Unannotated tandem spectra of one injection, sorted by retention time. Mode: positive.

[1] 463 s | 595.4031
Ion m/z	335.189	317.178	336.193	318.181	301.202
Relative intensity	100	74	22	14	5

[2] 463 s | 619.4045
Ion m/z	341.179	540.008	342.182	477.993	558.019	359.192	455.988	393.972	335.189	475.993
Relative intensity	100	37	20	13	13	11	8	8	7	6

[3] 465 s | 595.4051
Ion m/z	335.189	317.180	336.194	318.180
Relative intensity	100	64	18	12

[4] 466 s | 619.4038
Ion m/z	341.179	540.005	342.182	558.018	477.989	455.987	475.999	359.186	393.970	413.975
Relative intensity	100	52	24	24	18	15	12	11	11	11

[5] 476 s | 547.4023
Ion m/z	311.191	329.199	293.183	330.202	312.197	229.193	331.211	337.953	223.079	413.292
Relative intensity	100	85	19	14	12	5	5	5	4	4

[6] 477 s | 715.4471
Ion m/z	383.168	384.169	189.005	382.171	385.169	275.061	277.077	215.022	211.023	170.995
Relative intensity	100	36	28	23	20	14	14	14	13	12

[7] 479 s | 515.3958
Ion m/z	231.143	223.050	331.220	350.261	167.023	350.764	405.250	387.240	112.029	313.207
Relative intensity	100	73	63	47	38	37	31	28	23	20

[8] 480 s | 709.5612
Ion m/z	353.267	379.282	354.270	380.288	184.073
Relative intensity	100	92	18	16	5

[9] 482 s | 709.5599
Ion m/z	353.267	379.282	354.269	380.286	184.073
Relative intensity	100	81	23	20	5

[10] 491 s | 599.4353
Ion m/z	337.206	319.196	355.215	338.212	320.203	356.220
Relative intensity	100	35	25	21	7	6

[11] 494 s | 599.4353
Ion m/z	337.204	319.194	355.220	338.220	121.032	183.048	554.540	264.263	297.020	358.223
Relative intensity	100	28	11	9	8	7	7	6	6	6

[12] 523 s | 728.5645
Ion m/z	184.074	337.274	339.285	338.278	542.494	543.494	363.292	666.485	393.290	392.291
Relative intensity	100	35	13	13	12	11	8	6	6	5

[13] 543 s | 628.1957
Ion m/z	355.070	299.061	285.009	356.073	223.063	359.030	225.046	371.102	373.084	226.047
Relative intensity	100	84	57	53	50	38	32	22	20	17

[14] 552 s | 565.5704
Ion m/z	310.312	282.281	283.281	311.317	299.304	327.335	309.326	281.298	565.571	328.337
Relative intensity	100	95	43	31	24	21	13	12	12	6

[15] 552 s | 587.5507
Ion m/z	587.554	184.079	558.016	184.890	181.052	422.803	269.063	178.167	294.157	163.013
Relative intensity	100	7	6	4	4	4	4	4	4	3

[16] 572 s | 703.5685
Ion m/z	184.075	355.071	299.063	359.028	223.065	356.071	285.010	371.104	339.289	357.066
Relative intensity	100	65	47	41	30	29	20	19	16	14

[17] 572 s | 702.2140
Ion m/z	355.070	184.073	223.065	359.030	299.062	356.071	285.013	225.041	167.055	300.057
Relative intensity	100	92	63	63	58	38	30	28	20	19

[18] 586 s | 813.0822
Ion m/z	184.074	563.376	175.133	233.173	447.297	117.090	390.255	737.505	795.569	738.515
Relative intensity	100	17	15	14	11	11	9	9	9	9

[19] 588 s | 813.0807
Ion m/z	184.074	389.257	447.292	621.426	563.381	737.495	795.557	679.474	115.077	565.388
Relative intensity	100	40	24	23	19	19	18	17	16	14

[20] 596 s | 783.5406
Ion m/z	184.074	475.287	707.457	359.204	185.076	765.513	533.334	601.524	591.379	357.105
Relative intensity	100	12	12	12	11	9	9	7	7	7

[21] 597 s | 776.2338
Ion m/z	355.070	299.060	359.032	429.088	223.065	356.073	371.099	285.014	300.063	357.073
Relative intensity	100	46	38	31	29	24	20	20	19	16

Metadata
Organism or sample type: Homo sapiens
Instrument: maXis
Clinical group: healthy
Method: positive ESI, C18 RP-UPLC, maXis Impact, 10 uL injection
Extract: methanol-water (4:1)
Material: breast milk
Repository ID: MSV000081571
